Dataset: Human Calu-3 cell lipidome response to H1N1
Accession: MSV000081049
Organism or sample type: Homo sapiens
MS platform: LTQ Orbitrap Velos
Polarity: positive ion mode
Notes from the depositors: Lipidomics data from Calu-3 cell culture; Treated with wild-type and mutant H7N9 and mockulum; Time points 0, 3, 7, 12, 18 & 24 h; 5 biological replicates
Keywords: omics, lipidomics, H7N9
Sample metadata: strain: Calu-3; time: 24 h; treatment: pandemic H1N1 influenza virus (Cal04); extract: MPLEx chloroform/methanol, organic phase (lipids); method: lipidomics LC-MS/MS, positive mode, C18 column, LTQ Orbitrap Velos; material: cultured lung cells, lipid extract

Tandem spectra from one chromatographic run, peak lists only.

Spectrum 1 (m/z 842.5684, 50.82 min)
Abundant (above 30% of base peak): 659.5475 780.7812 824.5725 833.6639 | Less abundant (5-30%): 549.6830 597.5958 635.6697 657.4794 694.6781 771.4142 782.6980 783.5737 785.2806 786.6198

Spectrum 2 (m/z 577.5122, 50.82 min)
Abundant (above 30% of base peak): 95.0845 97.1002 109.1000 121.0998 123.1155 135.1152 577.5121 | Less abundant (5-30%): 93.0689 107.0844 111.1157 137.1308 149.1306 239.2339 265.2493

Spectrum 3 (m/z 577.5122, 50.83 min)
Abundant (above 30% of base peak): 237.2145 239.1685 265.1349 267.1598 | Less abundant (5-30%): 149.0361 219.1370 221.1206 247.2157 266.1472 313.2941 321.2863 341.3187 503.4751 504.5673

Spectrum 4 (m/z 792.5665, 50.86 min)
Abundant (above 30% of base peak): 184.0355 | Less abundant (5-30%): 185.0054 402.6915 464.6953 480.3352 496.2921 646.5905 674.2731 757.7211 760.3506 774.7906 777.2408

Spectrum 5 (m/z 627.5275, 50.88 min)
Abundant (above 30% of base peak): 95.0845 119.0842 341.3009 627.5259 | Less abundant (5-30%): 91.0532 93.0688 97.1002 105.0688 109.0999 121.0998 123.1154 131.0841 133.0996 203.1766

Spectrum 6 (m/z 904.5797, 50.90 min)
Abundant (above 30% of base peak): 399.3583 425.4583 644.2008 665.6221 711.3438 823.6600 836.6783 844.5786 868.7808 869.5651 886.2037 886.9091 887.7186 | Less abundant (5-30%): 599.4277

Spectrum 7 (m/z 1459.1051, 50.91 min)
Abundant (above 30% of base peak): 703.5739 756.5765 939.6079 | Less abundant (5-30%): 770.5715 | Low abundance (below 5%): 685.5690 717.5433

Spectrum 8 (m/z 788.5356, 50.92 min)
Abundant (above 30% of base peak): 603.5706 647.5245 | Less abundant (5-30%): 184.0360 690.6517 770.7468 | Low abundance (below 5%): 604.4276 648.1649 729.5817

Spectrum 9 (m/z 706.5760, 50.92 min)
Abundant (above 30% of base peak): 184.0710 185.0745 | Less abundant (5-30%): 186.0752 | Low abundance (below 5%): 124.9983 187.0787

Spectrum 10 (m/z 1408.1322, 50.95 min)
Abundant (above 30% of base peak): 703.6523 704.6263 705.6237 886.6788 887.6942 888.6870 | Low abundance (below 5%): 686.6028 717.6661 718.6436

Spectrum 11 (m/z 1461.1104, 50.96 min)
Abundant (above 30% of base peak): 703.6129 704.6181 756.5931 757.5903 939.6769 940.6765 | Less abundant (5-30%): 705.6537 758.6241 771.6762 941.6664 | Low abundance (below 5%): 686.6663 717.6960 718.7345 770.6882

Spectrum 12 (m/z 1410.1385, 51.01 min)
Abundant (above 30% of base peak): 184.0710 | Less abundant (5-30%): 185.0746 186.0752 | Low abundance (below 5%): 124.9985

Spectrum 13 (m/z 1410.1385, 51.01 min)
Abundant (above 30% of base peak): 704.6730 705.6266 706.6827 888.7273 889.7194 890.7933 | Less abundant (5-30%): 687.6862 703.6494 707.6263 886.6869 887.7284 | Low abundance (below 5%): 686.6705 718.7029 719.6840

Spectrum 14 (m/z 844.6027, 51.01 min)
Abundant (above 30% of base peak): 264.2654 265.2689 | Less abundant (5-30%): 252.2656 253.2688 282.2756 283.2791 503.4953 505.5110 521.5051 | Low abundance (below 5%): 256.2605 491.4951 502.4923 504.5070 520.5024

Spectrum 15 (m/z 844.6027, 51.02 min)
Abundant (above 30% of base peak): 264.2078 265.2354 502.5270 503.5069 520.5625 521.5197 | Less abundant (5-30%): 491.5867 504.5116 505.5040 683.6703 | Low abundance (below 5%): 256.2072 282.2658 490.5118 682.5869

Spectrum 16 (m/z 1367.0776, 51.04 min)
Abundant (above 30% of base peak): 664.5496 703.6163 847.6001 | Less abundant (5-30%): 678.6472 | Low abundance (below 5%): 685.6434 717.7269 788.6409 848.3411 886.6932

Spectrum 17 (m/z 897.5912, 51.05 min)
Abundant (above 30% of base peak): 283.0912 637.7098 838.7957 | Less abundant (5-30%): 269.2223 320.2297 338.2619 592.7024 613.2715 614.6685 615.8010 703.7606 712.6766 843.8344 879.6545

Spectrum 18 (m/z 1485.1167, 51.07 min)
Abundant (above 30% of base peak): 703.6067 782.6184 965.6680 | Less abundant (5-30%): 704.6266 780.6135 781.6044 796.7404 963.6566 964.7065 | Low abundance (below 5%): 717.6260 966.5493

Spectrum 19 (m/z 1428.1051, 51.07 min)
Abundant (above 30% of base peak): 542.4837 666.4745 | Less abundant (5-30%): 146.9799 725.5471 | Low abundance (below 5%): 198.0866 520.5029

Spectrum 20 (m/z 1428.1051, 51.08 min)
Abundant (above 30% of base peak): 666.5176 725.5859 | Less abundant (5-30%): 542.5054 | Low abundance (below 5%): 717.6180

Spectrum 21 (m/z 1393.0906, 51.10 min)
Abundant (above 30% of base peak): 690.5769 703.5779 873.5391 | Less abundant (5-30%): 689.7346 704.5657 | Low abundance (below 5%): 685.6050 688.4869 717.5632 886.6387

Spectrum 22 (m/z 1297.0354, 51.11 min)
Abundant (above 30% of base peak): 594.5449 595.5834 703.7158 704.7067 777.6427 | Less abundant (5-30%): 717.7051 718.6905 778.7444 806.6775 807.8212 | Low abundance (below 5%): 576.6215 609.5692 686.7252 1238.3361

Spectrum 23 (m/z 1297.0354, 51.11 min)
Abundant (above 30% of base peak): 184.0710 | Less abundant (5-30%): 104.1059 594.4781 | Low abundance (below 5%): 124.9984

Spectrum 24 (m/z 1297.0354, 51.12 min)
Abundant (above 30% of base peak): 594.5608 703.6075 777.6466 | Less abundant (5-30%): 806.6796 | Low abundance (below 5%): 576.6317 608.4606 697.7809 717.7836 718.4727 807.2865 1238.0361

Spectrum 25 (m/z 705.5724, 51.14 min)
Abundant (above 30% of base peak): 184.0708 | Less abundant (5-30%): 185.0744 186.0751 | Low abundance (below 5%): 124.9983

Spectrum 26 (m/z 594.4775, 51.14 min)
Abundant (above 30% of base peak): 104.1059 594.4781 | Less abundant (5-30%): 184.0709 | Low abundance (below 5%): 124.9984

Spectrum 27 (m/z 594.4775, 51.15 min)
Abundant (above 30% of base peak): 193.1791 339.3682 395.6765 470.2659 534.3696 535.4399 577.4492 580.6714

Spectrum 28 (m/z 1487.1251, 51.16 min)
Abundant (above 30% of base peak): 184.0710 | Less abundant (5-30%): 124.9984 185.0745 | Low abundance (below 5%): 98.9831

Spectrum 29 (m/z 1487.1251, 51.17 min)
Abundant (above 30% of base peak): 703.6443 704.6119 782.6201 783.6055 965.7045 966.6605 967.6564 | Less abundant (5-30%): 705.6254 784.6160 796.5955 797.6602 | Low abundance (below 5%): 782.0074 886.7130 965.1025

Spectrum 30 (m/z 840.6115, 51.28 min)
Abundant (above 30% of base peak): 184.0309 655.6261 781.6279 822.7821 | Less abundant (5-30%): 185.0854 219.1937 309.7745 341.2682 490.5325 627.6339 753.5879 766.5786 780.8058 823.9027

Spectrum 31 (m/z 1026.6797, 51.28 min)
Abundant (above 30% of base peak): 522.5173 | Less abundant (5-30%): 256.2567 266.2797 284.2922 302.3000 540.5281 | Low abundance (below 5%): 136.9079 241.1410 256.9787 303.8576 345.8907 370.8665 429.7822 620.8617

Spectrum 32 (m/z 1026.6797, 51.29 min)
Abundant (above 30% of base peak): 522.5339 540.6349 | Less abundant (5-30%): 271.0695 758.1177 803.2433 864.6921 868.1377 970.6694 971.8258 995.7061 1009.7965 | Low abundance (below 5%): 453.1047

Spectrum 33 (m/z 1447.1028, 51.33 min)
Abundant (above 30% of base peak): 703.6652 744.5690 927.6096 | Less abundant (5-30%): 664.6696 690.6141 756.6083 758.6703 782.6033 783.6500 | Low abundance (below 5%): 685.6633 691.5888 717.8237 745.2930 757.7471

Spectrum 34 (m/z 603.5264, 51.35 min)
Abundant (above 30% of base peak): 95.0845 97.1001 109.0999 341.3010 603.5264 | Less abundant (5-30%): 93.0688 107.0842 111.1156 121.0997 123.1154 135.1152 137.1309 149.1308 265.2491

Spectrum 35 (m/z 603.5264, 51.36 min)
Abundant (above 30% of base peak): 265.2206 341.2730 | Less abundant (5-30%): 247.2450 313.2552 319.3018 321.3634 529.5143 | Low abundance (below 5%): 135.0659 149.1168 245.2451 263.2751 267.2095 339.3453 395.2774

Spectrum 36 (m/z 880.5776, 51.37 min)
Abundant (above 30% of base peak): 184.1485 556.4536 697.6010 793.7086 821.7491 | Less abundant (5-30%): 215.1417 455.5111 500.3854 652.4806 689.5265 722.7261 820.6487 862.8889 863.5565

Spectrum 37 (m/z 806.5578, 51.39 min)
Abundant (above 30% of base peak): 183.9481 | Less abundant (5-30%): 185.0271 545.5829 624.6257 748.6902 | Low abundance (below 5%): 447.4529 505.4812 521.1447 523.4041 529.6251 543.3940 645.5693 744.8958 789.7225

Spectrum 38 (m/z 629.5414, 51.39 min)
Abundant (above 30% of base peak): 93.0688 95.0844 109.0999 121.0997 | Less abundant (5-30%): 91.0532 97.0637 97.1001 107.0843 111.1156 119.0839 123.1153 133.0994 135.1151 149.1303

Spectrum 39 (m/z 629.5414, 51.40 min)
Abundant (above 30% of base peak): 339.2760 | Less abundant (5-30%): 273.2326 291.2500 341.3143 342.2708 343.3141 347.3188 | Low abundance (below 5%): 247.1951 265.1759 321.3364 345.3115 555.5250 573.4880

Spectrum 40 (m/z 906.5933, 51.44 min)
Abundant (above 30% of base peak): 388.1495 846.5750 848.0895 | Less abundant (5-30%): 184.0174 221.0644 227.2119 355.2074 584.1576 626.4697 653.6771 769.0627 822.6664 848.8595 886.7196

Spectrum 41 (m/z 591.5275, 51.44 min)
Abundant (above 30% of base peak): 95.0845 97.1002 109.1000 121.0998 135.1152 591.5269 | Less abundant (5-30%): 93.0688 107.0844 111.1157 123.1154 137.1307 149.1306 247.2384 265.2495

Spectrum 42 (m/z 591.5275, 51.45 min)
Abundant (above 30% of base peak): 251.2067 253.1996 265.2381 279.2751 | Less abundant (5-30%): 135.1206 137.0392 151.1240 165.0854 233.1455 239.2836 247.2257 321.3581 341.2982 517.5543

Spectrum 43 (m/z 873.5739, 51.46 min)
Abundant (above 30% of base peak): 184.0710 283.0155 | Less abundant (5-30%): 185.0735 365.1614 591.5248 613.5600 | Low abundance (below 5%): 98.9849 120.9639 233.9369 268.8393 282.3359 341.2188 468.8387

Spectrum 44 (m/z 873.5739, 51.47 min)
Abundant (above 30% of base peak): 283.0149 613.5796 690.6689 | Less abundant (5-30%): 222.9570 550.0316 575.7006 591.4656 623.6907 688.7527 785.6782 855.9777 859.3441 | Low abundance (below 5%): 631.5757 772.5132

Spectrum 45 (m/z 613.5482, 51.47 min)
Abundant (above 30% of base peak): 91.0532 95.0845 97.0999 121.0999 501.2407 520.5029 521.5049 | Less abundant (5-30%): 93.0691 105.0684 109.0998 119.0842 133.0999 445.1811 500.2342

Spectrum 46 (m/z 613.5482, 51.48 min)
Abundant (above 30% of base peak): 225.1961 281.1713 307.3399 371.4110 373.3191 521.7155 556.3779 557.3901 596.3555 | Less abundant (5-30%): 155.1257 269.0817 297.2177 327.2906 331.4059

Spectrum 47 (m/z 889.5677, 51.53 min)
Abundant (above 30% of base peak): 629.4915 | Less abundant (5-30%): 341.2982 345.2957 605.4089 704.7196 706.6439 804.5516 829.6302 831.6774 871.8730 | Low abundance (below 5%): 503.3633 577.7457 607.2747 872.8157

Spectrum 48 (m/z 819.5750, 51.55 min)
Abundant (above 30% of base peak): 183.9899 637.7993 760.5576 | Less abundant (5-30%): 229.7685 525.7025 579.4763 761.3101

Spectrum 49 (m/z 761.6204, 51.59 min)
Abundant (above 30% of base peak): 183.9569 576.5176 | Less abundant (5-30%): 185.0646 575.4972 620.6165 663.4452 702.5847 703.6650 743.6558 | Low abundance (below 5%): 219.2414 505.9210 523.4075 577.3578 604.7816

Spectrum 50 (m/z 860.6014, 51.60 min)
Abundant (above 30% of base peak): 184.0708 | Less abundant (5-30%): 185.0748 207.9954 262.0470 | Low abundance (below 5%): 92.0118 110.0184 186.0746 236.0622 280.9169 283.0131 284.8669 493.9159 601.9586

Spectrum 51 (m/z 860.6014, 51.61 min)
Abundant (above 30% of base peak): 262.0854 337.2266 383.1538 675.7996 773.5798 801.6168 842.9098 860.6041 | Less abundant (5-30%): 258.0788 546.2715 547.7046 653.7772 759.7356 800.4906

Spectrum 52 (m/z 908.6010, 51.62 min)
Abundant (above 30% of base peak): 389.0513 849.5950 | Less abundant (5-30%): 329.0348 329.9788 388.0066 429.1506 431.1949 603.6000 628.3130 725.5046 848.6544 850.4579 852.5802 890.8947

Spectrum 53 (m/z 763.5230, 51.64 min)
Abundant (above 30% of base peak): 184.0708 | Less abundant (5-30%): 185.0742 578.5147 665.4477 | Low abundance (below 5%): 577.5114

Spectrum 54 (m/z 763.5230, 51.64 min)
Abundant (above 30% of base peak): 578.5485 665.4996 | Less abundant (5-30%): 184.0068 577.6348 | Low abundance (below 5%): 185.0903 579.3679 745.7109

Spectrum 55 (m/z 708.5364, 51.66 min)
Abundant (above 30% of base peak): 184.0710 | Less abundant (5-30%): 185.0746 186.0752 | Low abundance (below 5%): 124.9984

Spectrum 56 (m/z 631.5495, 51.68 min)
Abundant (above 30% of base peak): 95.0845 631.5491 | Less abundant (5-30%): 93.0688 94.0723 96.0878 97.1001 107.0844 109.0999 110.1034 121.0997 123.1154 135.1150 163.1461 164.1493

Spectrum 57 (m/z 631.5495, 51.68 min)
Abundant (above 30% of base peak): 339.2978 340.2563 341.2609 345.2561 346.2497 347.2614 | Less abundant (5-30%): 163.1643 268.2292 272.1827 273.2221 290.2859 342.3205 557.6240 575.6557

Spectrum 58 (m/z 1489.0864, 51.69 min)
Abundant (above 30% of base peak): 706.5833 782.6273 783.6163 | Less abundant (5-30%): 707.5815 720.5984 796.6379 797.6160 965.6394 | Low abundance (below 5%): 721.6596 784.7438 889.6661 966.7001 1429.0962 1430.0844

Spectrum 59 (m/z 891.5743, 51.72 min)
Abundant (above 30% of base peak): 313.3339 523.6577 630.6976 631.6395 707.6508 731.6846 835.7458 855.3533 856.6184 872.7589 873.5498 | Less abundant (5-30%): 243.0908 342.2764 794.8503

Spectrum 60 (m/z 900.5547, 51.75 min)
Abundant (above 30% of base peak): 706.5820 | Less abundant (5-30%): 640.6551 715.8000 868.5973 882.6067 | Low abundance (below 5%): 282.9838 639.6835 781.5874 783.5022 891.2535

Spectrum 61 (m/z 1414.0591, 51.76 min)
Abundant (above 30% of base peak): 706.5999 707.5668 | Less abundant (5-30%): 708.5641 720.5845 721.5936 890.7064 | Low abundance (below 5%): 722.5641 889.6230 1354.0559 1355.0186

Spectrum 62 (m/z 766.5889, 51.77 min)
Abundant (above 30% of base peak): 184.0586 583.5900 625.6060 707.5040 708.6112 | Less abundant (5-30%): 397.2655 626.2186 631.6332 668.5941 749.4091 | Low abundance (below 5%): 561.5317 632.7664 738.1025 748.4836

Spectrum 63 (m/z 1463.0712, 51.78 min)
Abundant (above 30% of base peak): 706.6108 756.6128 757.6176 | Less abundant (5-30%): 707.6081 720.6144 770.6211 889.7272 939.6799 | Low abundance (below 5%): 721.6002 771.6365 890.6824 940.7129 1403.1736 1404.2079

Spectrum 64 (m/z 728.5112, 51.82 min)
Abundant (above 30% of base peak): 146.9801 184.0712 523.4658 545.4473 669.4388 728.5104 | Low abundance (below 5%): 413.2016 441.2324 668.4810

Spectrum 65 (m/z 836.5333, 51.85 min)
Abundant (above 30% of base peak): 818.8749 | Less abundant (5-30%): 183.9816 454.2558 552.5072 594.5563 629.2775 650.6463 651.7308 697.7349 742.5443 817.7251 827.5759 | Low abundance (below 5%): 280.8101 738.7081

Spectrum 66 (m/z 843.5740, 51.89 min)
Abundant (above 30% of base peak): 184.0135 362.2237 474.3792 475.1790 561.4969 621.3893 661.4788 757.3523 784.2798 820.7493 | Less abundant (5-30%): 225.8754 477.1912 785.8208 825.5731

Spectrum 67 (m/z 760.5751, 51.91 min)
Abundant (above 30% of base peak): 183.9700 | Less abundant (5-30%): 603.4441 742.5272 | Low abundance (below 5%): 185.0701 336.0902 522.6117 545.4452 574.4385 652.6398 740.9108

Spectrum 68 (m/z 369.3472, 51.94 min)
Abundant (above 30% of base peak): 369.3470 | Less abundant (5-30%): 95.0845 109.0999 135.1152 147.1150 149.1306 161.1305 175.1458 189.1613 215.1766 243.2076 257.2232 259.2388 287.2697

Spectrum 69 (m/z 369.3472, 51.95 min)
Abundant (above 30% of base peak): 135.0758 147.0548 161.1109 175.1034 189.1346 203.1526 215.1276 229.1812 233.2090 243.1936 257.2286 259.2381 273.2312 287.2752

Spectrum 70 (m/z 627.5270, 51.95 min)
Abundant (above 30% of base peak): 341.3012 627.5261 | Less abundant (5-30%): 91.0533 93.0689 95.0845 97.1001 105.0687 109.1000 119.0842 121.0999 123.1154 133.0997 203.1768 395.3106

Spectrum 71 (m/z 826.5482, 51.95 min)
Abundant (above 30% of base peak): 120.9647 184.0709 339.2850 340.2883 367.3163 368.3190 | Less abundant (5-30%): 95.0845 97.1001 121.0995 195.0006 222.0110 459.2428 460.2455 488.2757

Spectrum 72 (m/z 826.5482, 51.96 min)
Abundant (above 30% of base peak): 459.2408 460.2315 487.3540 488.2998 | Less abundant (5-30%): 221.9387 486.1776 627.5566 655.7664 689.2711 768.4390 798.4537 809.2131 | Low abundance (below 5%): 339.0701 529.2269

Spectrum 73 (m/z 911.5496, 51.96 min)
Abundant (above 30% of base peak): 282.9926 651.5898 | Less abundant (5-30%): 629.6090 669.5860 | Low abundance (below 5%): 650.6119 652.2070

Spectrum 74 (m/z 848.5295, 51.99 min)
Abundant (above 30% of base peak): 222.0110 | Less abundant (5-30%): 120.9647 124.0355 341.3010 627.5258 649.5085

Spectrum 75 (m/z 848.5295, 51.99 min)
Abundant (above 30% of base peak): 221.9901 649.5837 747.5548 | Less abundant (5-30%): 627.5874

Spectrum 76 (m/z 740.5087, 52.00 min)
Abundant (above 30% of base peak): 184.0711 | Less abundant (5-30%): 95.0846 109.1000 123.1155 124.9985 599.4957 | Low abundance (below 5%): 93.0690 107.0844 121.0999 133.0998 135.1152 263.2338 306.2757 337.2698

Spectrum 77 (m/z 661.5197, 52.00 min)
Abundant (above 30% of base peak): 264.2655 502.4919 520.5024 | Less abundant (5-30%): 280.2603 | Low abundance (below 5%): 95.0845 97.1003 121.1000 135.1152 247.2392 256.2602 600.4680

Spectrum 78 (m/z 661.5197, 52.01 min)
Abundant (above 30% of base peak): 251.2367 365.2332 520.7367 583.1920 617.3953 625.7748 627.5584 643.6034 647.5329 | Less abundant (5-30%): 283.0043 323.3888 605.4835 651.0392 655.1946

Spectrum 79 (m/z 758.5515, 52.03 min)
Abundant (above 30% of base peak): 184.0048 | Less abundant (5-30%): 185.0118 186.0994 | Low abundance (below 5%): 502.3676

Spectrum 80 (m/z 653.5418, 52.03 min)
Abundant (above 30% of base peak): 91.0532 93.0689 95.0845 97.1000 105.0687 109.0999 117.0684 119.0841 123.1153 131.0839 133.0996 653.5411 | Less abundant (5-30%): 107.0843 145.0993

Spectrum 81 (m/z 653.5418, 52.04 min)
Abundant (above 30% of base peak): 341.3053 | Less abundant (5-30%): 145.0634 159.1381 169.1383 171.1080 183.1627 201.1642 203.2181 215.2019 267.3271 295.2274 313.2770 367.3074 369.4101

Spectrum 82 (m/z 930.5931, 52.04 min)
Abundant (above 30% of base peak): 670.4700 818.3180 843.8021 892.8361 911.6523 912.7128 913.5548 925.0698 | Less abundant (5-30%): 301.0693 580.0574 605.7203 648.6250 802.5635 894.7175

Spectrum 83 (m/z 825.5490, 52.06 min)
Abundant (above 30% of base peak): 120.9646 222.0107 339.2850 367.3160 459.2425 487.2726 | Less abundant (5-30%): 124.0355 184.0715 195.0004 223.0150 361.2666 389.2976 604.5303 626.5087

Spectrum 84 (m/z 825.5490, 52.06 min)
Abundant (above 30% of base peak): 459.2459 487.2705 | Less abundant (5-30%): 221.9371 339.2670 367.3929 724.5247 807.5830 | Low abundance (below 5%): 361.2863 389.3723

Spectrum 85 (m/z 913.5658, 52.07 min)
Abundant (above 30% of base peak): 283.0154 284.0189 | Less abundant (5-30%): 184.0709 285.0199 341.3009 369.2735 631.5493 653.5366 | Low abundance (below 5%): 95.0844 265.0043 295.2365 313.2492 630.5487 652.5305

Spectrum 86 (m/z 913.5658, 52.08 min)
Abundant (above 30% of base peak): 282.9880 652.6121 653.5830 | Less abundant (5-30%): 284.0121 285.0259 630.5302 631.6002 651.6375 671.6288 | Low abundance (below 5%): 341.3588 369.3432 629.5521 654.1922 670.6255

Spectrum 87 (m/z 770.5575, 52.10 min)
Abundant (above 30% of base peak): 183.9686 | Less abundant (5-30%): 552.3805 | Low abundance (below 5%): 185.0112 508.3954 553.3673 752.4615

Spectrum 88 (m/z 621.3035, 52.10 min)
Abundant (above 30% of base peak): 104.1059 621.3023 | Less abundant (5-30%): 184.0711 215.1400 223.0491 271.2021 279.1111 335.1729 433.1491 453.1176 509.1784 | Low abundance (below 5%): 105.1093 147.1154 159.0786

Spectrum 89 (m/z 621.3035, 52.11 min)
Abundant (above 30% of base peak): 433.2115 509.2169 565.4913 | Less abundant (5-30%): 279.0172 310.1364 321.1065 335.2779 377.2119 454.4608 501.4777 532.5557 561.5060 | Low abundance (below 5%): 245.2298 494.8817

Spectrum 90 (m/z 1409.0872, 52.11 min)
Abundant (above 30% of base peak): 703.6153 706.5752 889.6075 | Less abundant (5-30%): 702.8959 720.5670 | Low abundance (below 5%): 717.6238 809.7843 890.4705 1350.0161

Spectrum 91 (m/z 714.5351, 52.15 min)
Abundant (above 30% of base peak): 184.0627 | Less abundant (5-30%): 258.0895 333.1938 353.3181 483.2907 501.6057 507.6087 573.4744 654.5303 670.9384 696.6619 | Low abundance (below 5%): 310.2651 375.3362 642.2869
